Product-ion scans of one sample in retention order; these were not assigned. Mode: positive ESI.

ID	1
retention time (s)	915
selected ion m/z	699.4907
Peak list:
	mass: 217.0205; ab: 1
	mass: 309.1289; ab: 1
	mass: 370.3491; ab: 1
	mass: 411.0447; ab: 1
	mass: 429.2338; ab: 1
	mass: 505.3797; ab: 1
	mass: 537.4658; ab: 1
	mass: 579.5333; ab: 22
	mass: 595.1666; ab: 1
	mass: 595.1993; ab: 1
	mass: 601.5121; ab: 26
	mass: 638.9072; ab: 1
	mass: 639.1699; ab: 4
	mass: 639.2535; ab: 1
	mass: 639.3072; ab: 1
	mass: 682.5534; ab: 1
	mass: 697.2624; ab: 1
	mass: 699.4891; ab: 100
$$$$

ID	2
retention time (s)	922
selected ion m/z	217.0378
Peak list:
	mass: 54.9882; ab: 5
	mass: 71.9538; ab: 6
	mass: 97.9913; ab: 5
	mass: 98.9759; ab: 100
	mass: 130.9081; ab: 5
	mass: 157.0196; ab: 10
	mass: 158.0125; ab: 98
	mass: 174.9724; ab: 5
	mass: 176.0225; ab: 5
$$$$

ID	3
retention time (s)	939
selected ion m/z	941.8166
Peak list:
	mass: 59.0630; ab: 4
	mass: 747.5849; ab: 1
	mass: 747.6003; ab: 2
	mass: 820.0369; ab: 1
	mass: 881.5598; ab: 3
	mass: 881.5959; ab: 2
	mass: 941.8262; ab: 100
$$$$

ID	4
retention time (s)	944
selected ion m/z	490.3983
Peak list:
	mass: 100.1124; ab: 67
	mass: 116.9683; ab: 7
	mass: 195.0353; ab: 58
	mass: 196.0385; ab: 33
	mass: 237.0823; ab: 100
	mass: 238.0872; ab: 90
	mass: 254.0930; ab: 7
	mass: 295.1351; ab: 8
	mass: 296.1309; ab: 10
	mass: 296.1460; ab: 18
	mass: 326.0114; ab: 11
	mass: 342.0114; ab: 9
	mass: 385.9492; ab: 5
	mass: 386.0413; ab: 10
	mass: 430.0354; ab: 11
	mass: 432.1104; ab: 9
	mass: 455.3398; ab: 18
	mass: 473.3260; ab: 7
$$$$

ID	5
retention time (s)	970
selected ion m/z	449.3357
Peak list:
	mass: 59.0629; ab: 68
	mass: 116.9684; ab: 4
	mass: 195.0352; ab: 15
	mass: 196.0362; ab: 5
	mass: 197.0382; ab: 5
	mass: 232.9841; ab: 6
	mass: 238.9979; ab: 4
	mass: 254.9866; ab: 3
	mass: 255.0886; ab: 4
	mass: 272.9714; ab: 5
	mass: 293.0088; ab: 5
	mass: 344.9940; ab: 5
	mass: 361.0342; ab: 6
	mass: 362.8864; ab: 3
	mass: 387.0881; ab: 8
	mass: 388.9986; ab: 5
	mass: 404.9730; ab: 3
	mass: 449.3382; ab: 100
$$$$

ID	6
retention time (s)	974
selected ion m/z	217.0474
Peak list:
	mass: 54.9881; ab: 4
	mass: 98.9754; ab: 100
	mass: 157.0207; ab: 7
	mass: 158.0121; ab: 73
	mass: 176.0219; ab: 3
$$$$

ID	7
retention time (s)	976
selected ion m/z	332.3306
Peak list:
	mass: 58.0680; ab: 1
	mass: 91.0554; ab: 8
	mass: 105.0358; ab: 2
	mass: 117.0696; ab: 1
	mass: 119.0868; ab: 13
	mass: 149.0600; ab: 15
	mass: 212.0513; ab: 1
	mass: 212.2364; ab: 3
	mass: 227.9539; ab: 3
	mass: 240.2686; ab: 9
	mass: 245.9661; ab: 1
	mass: 271.9372; ab: 3
	mass: 271.9753; ab: 2
	mass: 315.1330; ab: 3
	mass: 315.1584; ab: 1
	mass: 315.1868; ab: 1
	mass: 315.2064; ab: 1
	mass: 332.3313; ab: 100
$$$$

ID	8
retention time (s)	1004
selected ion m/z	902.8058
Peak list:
	mass: 265.2516; ab: 1
	mass: 601.5209; ab: 3
	mass: 602.5182; ab: 2
	mass: 603.5323; ab: 73
	mass: 605.5384; ab: 3
	mass: 605.5607; ab: 2
	mass: 885.7936; ab: 2
	mass: 902.8138; ab: 100
$$$$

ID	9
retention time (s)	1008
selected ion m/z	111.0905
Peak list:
	mass: 54.0365; ab: 3
	mass: 55.0450; ab: 1
	mass: 56.0520; ab: 9
	mass: 68.0507; ab: 1
	mass: 69.0565; ab: 1
	mass: 70.0675; ab: 2
	mass: 81.0461; ab: 10
	mass: 82.0542; ab: 1
	mass: 82.9979; ab: 1
	mass: 83.0616; ab: 6
	mass: 95.0610; ab: 9
	mass: 96.0689; ab: 35
	mass: 111.0922; ab: 100
$$$$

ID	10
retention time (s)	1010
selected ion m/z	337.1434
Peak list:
	mass: 59.0625; ab: 31
	mass: 116.9679; ab: 8
	mass: 143.1174; ab: 6
	mass: 195.0362; ab: 14
	mass: 196.0401; ab: 8
	mass: 201.0468; ab: 23
	mass: 216.9492; ab: 17
	mass: 217.0059; ab: 6
	mass: 232.9777; ab: 9
	mass: 237.0839; ab: 7
	mass: 238.0859; ab: 12
	mass: 254.9778; ab: 5
	mass: 276.9534; ab: 7
	mass: 277.0261; ab: 22
	mass: 278.0278; ab: 4
	mass: 279.0934; ab: 100
	mass: 295.0364; ab: 4
	mass: 337.1423; ab: 41
$$$$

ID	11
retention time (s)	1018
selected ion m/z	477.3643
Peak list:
	mass: 59.0625; ab: 37
	mass: 195.0369; ab: 24
	mass: 217.0230; ab: 13
	mass: 232.9795; ab: 13
	mass: 269.0333; ab: 9
	mass: 314.9856; ab: 13
	mass: 345.0919; ab: 10
	mass: 356.9332; ab: 9
	mass: 356.9543; ab: 9
	mass: 357.0014; ab: 19
	mass: 372.9577; ab: 12
	mass: 373.0177; ab: 9
	mass: 398.9641; ab: 10
	mass: 416.9708; ab: 21
	mass: 416.9958; ab: 11
	mass: 417.0572; ab: 49
	mass: 460.2662; ab: 8
	mass: 477.3669; ab: 100
$$$$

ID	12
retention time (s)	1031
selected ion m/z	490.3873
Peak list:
	mass: 83.0882; ab: 5
	mass: 100.1124; ab: 44
	mass: 116.9689; ab: 6
	mass: 195.0364; ab: 48
	mass: 196.0378; ab: 35
	mass: 237.0833; ab: 56
	mass: 238.0859; ab: 66
	mass: 257.0394; ab: 4
	mass: 296.1384; ab: 8
	mass: 342.0187; ab: 16
	mass: 429.9962; ab: 5
	mass: 430.0200; ab: 4
	mass: 430.0612; ab: 4
	mass: 430.2494; ab: 4
	mass: 432.1107; ab: 13
	mass: 455.3064; ab: 4
	mass: 455.3429; ab: 5
	mass: 490.3879; ab: 100
$$$$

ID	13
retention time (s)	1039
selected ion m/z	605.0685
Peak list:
	mass: 217.0180; ab: 100
	mass: 393.0322; ab: 1
	mass: 397.0252; ab: 2
	mass: 411.0465; ab: 86
	mass: 479.0336; ab: 1
	mass: 544.9238; ab: 1
	mass: 545.0746; ab: 1
	mass: 561.0253; ab: 1
	mass: 605.0745; ab: 12
$$$$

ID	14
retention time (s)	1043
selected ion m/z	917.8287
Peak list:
	mass: 59.0627; ab: 5
	mass: 195.0411; ab: 1
	mass: 723.6157; ab: 1
	mass: 822.5016; ab: 1
	mass: 917.8233; ab: 100
$$$$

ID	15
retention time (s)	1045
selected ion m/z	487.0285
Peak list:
	mass: 146.8735; ab: 5
	mass: 148.8868; ab: 4
	mass: 195.0349; ab: 1
	mass: 217.0150; ab: 3
	mass: 232.9826; ab: 21
	mass: 250.9921; ab: 3
	mass: 324.9065; ab: 17
	mass: 339.0395; ab: 5
	mass: 357.0609; ab: 2
	mass: 366.9507; ab: 2
	mass: 366.9711; ab: 3
	mass: 382.9662; ab: 5
	mass: 382.9800; ab: 2
	mass: 383.0398; ab: 2
	mass: 426.9030; ab: 2
	mass: 427.0097; ab: 100
	mass: 445.0222; ab: 11
	mass: 487.0305; ab: 27
$$$$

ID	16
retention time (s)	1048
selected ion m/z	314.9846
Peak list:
	mass: 98.9752; ab: 16
	mass: 105.0296; ab: 9
	mass: 150.9684; ab: 9
	mass: 184.9832; ab: 9
	mass: 194.9597; ab: 18
	mass: 195.0441; ab: 9
	mass: 211.0278; ab: 13
	mass: 227.0259; ab: 17
	mass: 232.9298; ab: 9
	mass: 232.9929; ab: 24
	mass: 254.9756; ab: 20
	mass: 254.9928; ab: 20
	mass: 255.0524; ab: 13
	mass: 256.9654; ab: 35
	mass: 271.0142; ab: 9
	mass: 298.2463; ab: 14
	mass: 298.2733; ab: 13
	mass: 314.9873; ab: 100
$$$$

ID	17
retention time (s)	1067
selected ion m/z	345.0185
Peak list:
	mass: 104.9922; ab: 26
	mass: 138.9662; ab: 3
	mass: 180.9787; ab: 10
	mass: 181.0147; ab: 38
	mass: 196.9526; ab: 2
	mass: 199.0243; ab: 11
	mass: 204.9703; ab: 2
	mass: 220.9704; ab: 2
	mass: 225.0052; ab: 9
	mass: 241.0197; ab: 2
	mass: 241.0701; ab: 6
	mass: 243.0200; ab: 2
	mass: 262.9809; ab: 100
	mass: 284.9752; ab: 2
	mass: 285.0606; ab: 4
	mass: 302.9666; ab: 2
	mass: 303.0125; ab: 2
	mass: 328.0838; ab: 15
$$$$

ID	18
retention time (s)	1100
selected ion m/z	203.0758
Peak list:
	mass: 82.9991; ab: 100
	mass: 98.9829; ab: 5
	mass: 101.0088; ab: 81
	mass: 101.9719; ab: 5
	mass: 102.9675; ab: 10
	mass: 111.0046; ab: 7
	mass: 119.0154; ab: 12
	mass: 125.0678; ab: 7
	mass: 143.0187; ab: 23
	mass: 143.0295; ab: 7
	mass: 143.0540; ab: 75
	mass: 155.0785; ab: 4
	mass: 161.0293; ab: 6
	mass: 161.0692; ab: 18
	mass: 162.0033; ab: 4
	mass: 167.0778; ab: 7
	mass: 185.0999; ab: 14
	mass: 203.0767; ab: 6
$$$$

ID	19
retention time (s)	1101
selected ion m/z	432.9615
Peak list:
	mass: 216.9529; ab: 11
	mass: 248.8725; ab: 6
	mass: 256.9646; ab: 100
	mass: 274.9844; ab: 20
	mass: 312.9315; ab: 6
	mass: 312.9898; ab: 12
	mass: 313.0252; ab: 12
	mass: 314.9785; ab: 33
	mass: 330.8841; ab: 9
	mass: 330.9804; ab: 6
	mass: 372.9451; ab: 20
	mass: 373.0437; ab: 11
	mass: 374.9375; ab: 25
	mass: 374.9804; ab: 16
	mass: 388.8918; ab: 7
	mass: 414.9558; ab: 72
	mass: 416.2550; ab: 10
	mass: 432.9571; ab: 50
$$$$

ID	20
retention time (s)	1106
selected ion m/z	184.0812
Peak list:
	mass: 78.0438; ab: 2
	mass: 82.9994; ab: 100
	mass: 96.0837; ab: 2
	mass: 98.9761; ab: 3
	mass: 101.0091; ab: 66
	mass: 101.9499; ab: 4
	mass: 111.0053; ab: 20
	mass: 119.0197; ab: 7
	mass: 124.0241; ab: 62
	mass: 125.1132; ab: 6
	mass: 142.0312; ab: 3
	mass: 142.0368; ab: 8
	mass: 143.0281; ab: 13
	mass: 143.0560; ab: 36
	mass: 161.0622; ab: 1
	mass: 161.0767; ab: 7
	mass: 184.0813; ab: 25
$$$$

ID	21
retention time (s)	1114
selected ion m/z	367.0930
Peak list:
	mass: 59.0625; ab: 66
	mass: 105.0281; ab: 2
	mass: 156.9986; ab: 3
	mass: 175.0136; ab: 3
	mass: 195.0374; ab: 2
	mass: 218.9983; ab: 2
	mass: 220.9502; ab: 2
	mass: 246.9955; ab: 3
	mass: 256.9668; ab: 8
	mass: 263.0200; ab: 9
	mass: 280.0993; ab: 6
	mass: 306.9989; ab: 2
	mass: 307.0218; ab: 3
	mass: 309.0408; ab: 100
	mass: 323.0233; ab: 2
	mass: 340.0796; ab: 7
	mass: 340.0922; ab: 3
	mass: 367.0944; ab: 76
$$$$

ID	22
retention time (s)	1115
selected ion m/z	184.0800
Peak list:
	mass: 82.9989; ab: 100
	mass: 101.0094; ab: 70
	mass: 101.9514; ab: 3
	mass: 101.9777; ab: 2
	mass: 111.0037; ab: 17
	mass: 119.0183; ab: 5
	mass: 119.0285; ab: 2
	mass: 124.0249; ab: 62
	mass: 125.0249; ab: 2
	mass: 125.1083; ab: 6
	mass: 142.0337; ab: 6
	mass: 142.9740; ab: 5
	mass: 143.0198; ab: 15
	mass: 143.0562; ab: 35
	mass: 161.0339; ab: 6
	mass: 161.0656; ab: 10
	mass: 166.1375; ab: 3
	mass: 167.0684; ab: 2
$$$$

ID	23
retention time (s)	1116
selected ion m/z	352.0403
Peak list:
	mass: 59.0628; ab: 4
	mass: 84.0792; ab: 2
	mass: 98.9762; ab: 4
	mass: 146.8736; ab: 27
	mass: 148.8891; ab: 29
	mass: 190.9313; ab: 3
	mass: 195.0320; ab: 2
	mass: 232.9837; ab: 100
	mass: 250.9926; ab: 19
	mass: 274.9344; ab: 5
	mass: 292.0178; ab: 5
	mass: 292.0351; ab: 2
	mass: 293.0032; ab: 64
	mass: 311.0035; ab: 7
	mass: 311.0194; ab: 7
	mass: 335.1826; ab: 4
	mass: 335.3015; ab: 4
	mass: 352.0417; ab: 16
$$$$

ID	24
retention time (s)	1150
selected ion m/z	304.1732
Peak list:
	mass: 69.0353; ab: 8
	mass: 96.9969; ab: 2
	mass: 98.9761; ab: 9
	mass: 99.0130; ab: 3
	mass: 104.9921; ab: 4
	mass: 111.1185; ab: 1
	mass: 113.0601; ab: 100
	mass: 140.0031; ab: 3
	mass: 140.0368; ab: 2
	mass: 158.9930; ab: 1
	mass: 159.0323; ab: 3
	mass: 159.0691; ab: 3
	mass: 199.1726; ab: 2
	mass: 200.0602; ab: 1
	mass: 262.9826; ab: 8
	mass: 287.1507; ab: 17
	mass: 287.2218; ab: 3
	mass: 304.1734; ab: 19
$$$$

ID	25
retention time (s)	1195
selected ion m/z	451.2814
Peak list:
	mass: 59.0630; ab: 20
	mass: 214.9541; ab: 13
	mass: 232.9729; ab: 11
	mass: 284.9509; ab: 3
	mass: 304.8664; ab: 15
	mass: 306.8658; ab: 2
	mass: 306.8794; ab: 7
	mass: 306.9007; ab: 3
	mass: 330.8754; ab: 9
	mass: 330.9235; ab: 11
	mass: 330.9948; ab: 3
	mass: 372.8926; ab: 4
	mass: 390.9152; ab: 4
	mass: 390.9692; ab: 100
	mass: 408.9663; ab: 2
	mass: 408.9916; ab: 3
	mass: 432.9027; ab: 6
	mass: 451.2838; ab: 44
$$$$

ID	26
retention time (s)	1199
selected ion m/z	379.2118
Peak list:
	mass: 149.0241; ab: 11
	mass: 154.9339; ab: 10
	mass: 172.9441; ab: 11
	mass: 196.9428; ab: 16
	mass: 198.9579; ab: 3
	mass: 214.9542; ab: 100
	mass: 232.9629; ab: 10
	mass: 256.9626; ab: 24
	mass: 257.0005; ab: 14
	mass: 257.9639; ab: 3
	mass: 258.9604; ab: 32
	mass: 275.0110; ab: 7
	mass: 276.9734; ab: 4
	mass: 279.0925; ab: 3
	mass: 280.0953; ab: 7
	mass: 296.9519; ab: 3
	mass: 318.9741; ab: 6
	mass: 319.0041; ab: 8
$$$$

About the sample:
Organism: Homo sapiens
Clinical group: treatment-resistant depression
Method: QTOF positive mode
Treatment: electroconvulsive therapy
Time: about 3 weeks, before tenth ECT
Material: blood plasma
Title: Metabolomics Workbench ST000775 - GNPS - Michigan Biomarkers for Refractory Depression (Bluebird) metabolomics pilot study
Accession: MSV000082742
